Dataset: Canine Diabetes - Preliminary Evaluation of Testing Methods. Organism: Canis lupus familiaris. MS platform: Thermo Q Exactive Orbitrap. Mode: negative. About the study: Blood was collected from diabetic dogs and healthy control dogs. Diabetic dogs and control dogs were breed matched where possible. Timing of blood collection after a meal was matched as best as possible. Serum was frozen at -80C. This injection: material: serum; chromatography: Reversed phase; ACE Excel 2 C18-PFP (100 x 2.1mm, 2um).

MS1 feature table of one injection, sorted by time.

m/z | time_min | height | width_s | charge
289.0676 | 2.78 | 2.1e5 | 4 | 1
333.0574 | 2.79 | 1.8e5 | 4 | 1
279.0385 | 2.79 | 1.0e5 | 4 | 1
88.9654 | 2.80 | 2.3e5 | 7 | -
89.0752 | 2.80 | 1.4e5 | 1 | -
257.0414 | 2.84 | 9.2e4 | 5 | -
312.9424 | 2.84 | 3.1e5 | 105 | -
232.9026 | 2.84 | 2.8e5 | 144 | -
89.0750 | 2.85 | 1.2e5 | 2 | -
88.8992 | 2.85 | 1.0e5 | 1 | -
302.0992 | 2.87 | 5.5e5 | 5 | 1
298.9166 | 2.87 | 2.5e5 | 44 | -
137.0356 | 2.88 | 5.5e5 | 4 | 1
256.0938 | 2.88 | 3.6e5 | 5 | -
198.9362 | 2.90 | 1.7e5 | 220 | -
147.0663 | 2.92 | 1.3e5 | 5 | -
162.0487 | 2.97 | 9.9e4 | 9 | -
89.0749 | 3.00 | 1.6e5 | 2 | -
88.8993 | 3.00 | 1.7e5 | 2 | -
121.0295 | 3.01 | 1.7e5 | 6 | -
235.0222 | 3.01 | 1.5e5 | 4 | -
117.0557 | 3.02 | 1.1e5 | 16 | -
192.0700 | 3.03 | 1.2e5 | 4 | 1
233.1029 | 3.04 | 1.4e5 | 10 | 1
115.0400 | 3.07 | 5.1e5 | 15 | -
147.0663 | 3.08 | 2.0e5 | 5 | -
100.9879 | 3.11 | 1.4e5 | 8 | -
89.0752 | 3.13 | 1.3e5 | 2 | -
172.0614 | 3.13 | 9.4e4 | 5 | -
150.9627 | 3.15 | 1.0e5 | 128 | -
146.9385 | 3.17 | 2.0e5 | 48 | -
88.8991 | 3.17 | 1.0e5 | 2 | -
197.0314 | 3.17 | 1.0e5 | 4 | -
88.9655 | 3.19 | 2.5e5 | 4 | -
89.0751 | 3.19 | 1.3e5 | 3 | -
89.0098 | 3.20 | 2.4e5 | 14 | -
100.9879 | 3.20 | 1.3e5 | 3 | -
307.9288 | 3.20 | 1.0e5 | 106 | -
240.9278 | 3.27 | 1.4e5 | 59 | 1
178.9577 | 3.28 | 8.9e4 | 105 | -
